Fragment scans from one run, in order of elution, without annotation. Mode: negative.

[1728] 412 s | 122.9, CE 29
m/z: 59.7; ab: 3
m/z: 77.8; ab: 6
m/z: 93.7; ab: 2
m/z: 102.9; ab: 2
m/z: 104.0; ab: 5
m/z: 104.8; ab: 6
m/z: 123.0; ab: 100

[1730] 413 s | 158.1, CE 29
m/z: 112.9; ab: 2
m/z: 138.9; ab: 1
m/z: 158.0; ab: 100

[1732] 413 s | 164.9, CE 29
m/z: 60.7; ab: 4
m/z: 73.8; ab: 15
m/z: 74.8; ab: 23
m/z: 75.7; ab: 13
m/z: 83.9; ab: 4
m/z: 86.7; ab: 6
m/z: 88.9; ab: 5
m/z: 92.9; ab: 11
m/z: 101.0; ab: 15
m/z: 101.8; ab: 100
m/z: 102.9; ab: 11
m/z: 104.0; ab: 6
m/z: 114.9; ab: 4
m/z: 118.1; ab: 6
m/z: 119.9; ab: 11
m/z: 120.8; ab: 25
m/z: 121.8; ab: 8
m/z: 131.9; ab: 8
m/z: 132.9; ab: 12
m/z: 135.1; ab: 6
m/z: 135.9; ab: 28
m/z: 137.0; ab: 88
m/z: 145.9; ab: 7
m/z: 146.8; ab: 20
m/z: 148.9; ab: 51
m/z: 165.0; ab: 20

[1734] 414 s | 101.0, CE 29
m/z: 72.9; ab: 1
m/z: 81.9; ab: 3
m/z: 100.8; ab: 100

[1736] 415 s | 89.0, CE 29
m/z: 59.0; ab: 1
m/z: 88.7; ab: 100

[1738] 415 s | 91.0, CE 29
m/z: 88.8; ab: 1
m/z: 90.8; ab: 100

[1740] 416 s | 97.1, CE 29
m/z: 52.8; ab: 3
m/z: 96.8; ab: 100

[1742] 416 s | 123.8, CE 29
m/z: 61.6; ab: 100
m/z: 79.6; ab: 88
m/z: 103.9; ab: 6
m/z: 104.9; ab: 7
m/z: 123.9; ab: 32

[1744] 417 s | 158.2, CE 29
m/z: 111.8; ab: 1
m/z: 112.8; ab: 3
m/z: 114.0; ab: 1
m/z: 114.9; ab: 1
m/z: 139.0; ab: 1
m/z: 140.6; ab: 1
m/z: 158.1; ab: 100

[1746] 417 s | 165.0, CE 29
m/z: 60.0; ab: 11
m/z: 72.8; ab: 6
m/z: 73.8; ab: 24
m/z: 74.9; ab: 35
m/z: 75.8; ab: 7
m/z: 90.9; ab: 7
m/z: 92.8; ab: 18
m/z: 101.0; ab: 31
m/z: 101.7; ab: 99
m/z: 102.9; ab: 22
m/z: 114.8; ab: 10
m/z: 117.0; ab: 7
m/z: 117.9; ab: 6
m/z: 120.1; ab: 14
m/z: 120.8; ab: 25
m/z: 122.0; ab: 18
m/z: 131.9; ab: 10
m/z: 133.0; ab: 20
m/z: 134.0; ab: 12
m/z: 135.1; ab: 8
m/z: 136.1; ab: 43
m/z: 136.8; ab: 100
m/z: 146.1; ab: 8
m/z: 147.0; ab: 42
m/z: 148.1; ab: 10
m/z: 148.9; ab: 39
m/z: 150.0; ab: 7
m/z: 165.0; ab: 21

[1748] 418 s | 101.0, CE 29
m/z: 81.8; ab: 3
m/z: 82.8; ab: 1
m/z: 100.8; ab: 100

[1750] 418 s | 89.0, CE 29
m/z: 70.9; ab: 1
m/z: 88.8; ab: 100

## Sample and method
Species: Nicotiana tabacum
Method: LC-MS negative ion mode, Thermo LTQ
Material: leaf
Strain: White Burley
Title: M-CMV infected Nicotiana tabacum
Accession: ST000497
